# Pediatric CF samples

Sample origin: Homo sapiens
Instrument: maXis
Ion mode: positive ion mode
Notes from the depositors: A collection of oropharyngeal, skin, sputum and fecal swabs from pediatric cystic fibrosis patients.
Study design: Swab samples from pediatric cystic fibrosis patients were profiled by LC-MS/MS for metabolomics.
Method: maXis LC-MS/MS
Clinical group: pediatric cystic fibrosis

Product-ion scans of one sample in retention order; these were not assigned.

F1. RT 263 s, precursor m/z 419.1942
(97.059; 9);(105.030; 8);(133.014; 8);(139.078; 8);(145.030; 8);(149.076; 11);(151.098; 8);(178.017; 8);(183.069; 9);(195.092; 8);(201.081; 9);(216.062; 9);(217.072; 9);(221.107; 12);(223.014; 9);(229.070; 17);(229.204; 8);(233.077; 10);(239.094; 9);(243.103; 22);(245.102; 15);(247.086; 100);(251.118; 8);(262.125; 16);(265.096; 38);(297.026; 8);(314.876; 9);(383.176; 9)

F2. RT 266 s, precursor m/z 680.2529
(143.086; 1);(167.071; 1);(187.111; 1);(247.098; 1);(273.142; 1);(333.210; 1);(335.177; 2);(337.103; 45);(337.198; 2);(338.107; 12);(339.109; 3);(365.135; 100);(365.209; 2);(365.254; 1);(366.137; 25);(367.140; 5);(484.154; 1);(501.181; 4);(518.917; 1);(633.222; 4);(634.226; 2)

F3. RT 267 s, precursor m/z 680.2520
(81.034; 1);(109.068; 1);(151.078; 1);(181.048; 2);(181.086; 1);(183.124; 1);(195.097; 2);(243.101; 2);(291.164; 1);(335.177; 2);(337.102; 52);(338.107; 8);(339.110; 3);(363.172; 2);(365.084; 1);(365.134; 100);(365.210; 1);(366.137; 19);(367.144; 3);(633.213; 2)

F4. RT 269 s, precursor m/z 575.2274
(149.098; 5);(167.030; 3);(169.083; 2);(181.052; 4);(199.178; 3);(233.074; 9);(261.110; 11);(262.109; 2);(263.104; 2);(277.116; 4);(305.148; 3);(337.105; 31);(338.108; 3);(340.102; 2);(341.175; 2);(365.136; 100);(366.135; 14);(378.194; 3);(380.984; 2);(382.099; 2);(407.129; 2);(410.054; 3);(435.082; 2);(446.181; 2);(474.987; 2);(481.709; 3);(487.165; 4);(572.318; 2)

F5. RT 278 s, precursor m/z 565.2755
(123.049; 2);(147.079; 1);(170.995; 1);(184.072; 2);(195.099; 1);(249.148; 10);(251.125; 3);(251.160; 8);(272.156; 1);(277.099; 1);(333.011; 2);(333.259; 1);(335.138; 1);(335.189; 3);(337.104; 100);(338.108; 18);(339.111; 7);(340.953; 1);(345.075; 2);(354.127; 1);(367.149; 1);(393.011; 2);(407.049; 2);(422.133; 1);(525.150; 1);(539.780; 1);(547.205; 1);(563.286; 2)

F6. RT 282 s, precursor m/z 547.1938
(97.025; 2);(127.005; 2);(168.102; 2);(180.034; 2);(181.046; 2);(203.032; 2);(205.071; 2);(208.101; 2);(212.933; 2);(232.063; 1);(233.079; 12);(234.081; 2);(240.102; 1);(307.162; 3);(309.023; 1);(309.119; 2);(319.051; 2);(336.188; 2);(336.953; 2);(337.103; 100);(338.107; 23);(339.104; 4);(365.134; 2);(371.057; 2);(375.982; 2);(485.133; 2);(487.287; 2);(514.050; 1)

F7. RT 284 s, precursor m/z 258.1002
(89.058; 3);(92.060; 3);(103.015; 4);(105.033; 100);(105.074; 4);(106.040; 7);(111.044; 3);(115.005; 3);(124.050; 3);(124.091; 4);(133.104; 3);(151.024; 3);(151.074; 3);(160.991; 3);(163.074; 23);(164.054; 3);(164.079; 13);(197.014; 8);(197.045; 3);(198.057; 4);(206.086; 3);(209.071; 3);(213.964; 3);(215.023; 10);(219.007; 5);(219.984; 3);(221.069; 4);(233.080; 3)

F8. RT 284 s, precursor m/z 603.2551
(160.987; 2);(181.094; 2);(221.070; 2);(225.111; 1);(233.073; 2);(243.099; 2);(261.109; 21);(262.110; 2);(291.161; 3);(293.171; 1);(298.872; 1);(300.837; 3);(323.223; 1);(363.149; 2);(365.133; 100);(366.137; 22);(367.141; 4);(368.145; 1);(372.034; 2);(377.061; 1);(392.059; 1);(436.171; 2);(440.212; 1);(451.160; 1);(529.001; 2);(534.165; 1);(536.123; 1);(601.333; 2)

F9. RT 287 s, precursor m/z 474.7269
(105.053; 8);(149.059; 11);(163.075; 90);(164.079; 13);(173.156; 7);(205.116; 8);(224.012; 9);(233.074; 17);(234.056; 7);(234.081; 17);(235.134; 11);(247.077; 8);(259.120; 8);(261.108; 100);(262.113; 39);(263.126; 9);(302.141; 9);(313.109; 12);(331.060; 10);(345.039; 7);(346.658; 10);(347.161; 15);(370.150; 7);(395.192; 8);(418.184; 22);(434.183; 8);(452.229; 10);(474.730; 11)

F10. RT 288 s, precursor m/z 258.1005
(77.040; 2);(91.054; 1);(105.034; 100);(105.076; 1);(106.035; 15);(112.991; 2);(133.016; 2);(160.991; 12);(163.075; 29);(164.078; 9);(165.081; 1);(175.005; 1);(179.000; 9);(183.031; 1);(191.057; 2);(193.020; 1);(197.010; 9);(198.018; 1);(201.007; 2);(202.014; 6);(209.071; 2);(211.024; 3);(215.022; 39);(216.024; 5);(229.036; 4);(233.033; 2);(234.037; 1)

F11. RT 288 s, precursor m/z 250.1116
(81.020; 7);(105.032; 65);(106.037; 14);(112.992; 8);(115.023; 6);(117.037; 14);(131.006; 6);(133.035; 8);(135.053; 11);(145.015; 9);(163.023; 12);(163.077; 7);(165.074; 7);(179.116; 7);(181.032; 9);(182.033; 6);(189.069; 5);(192.060; 5);(199.044; 100);(201.041; 10);(203.047; 6);(205.054; 6);(221.064; 27);(222.064; 17);(223.066; 10);(239.074; 32);(240.075; 24);(241.074; 22)

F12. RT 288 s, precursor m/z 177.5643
(77.039; 4);(84.972; 6);(91.044; 5);(105.033; 100);(106.035; 3);(112.992; 12);(115.005; 7);(116.001; 4);(122.061; 4);(128.998; 4);(132.966; 3);(133.018; 18);(133.062; 4);(149.013; 11);(151.030; 10);(152.024; 4);(156.018; 4);(167.019; 6);(169.041; 7);(171.035; 5)
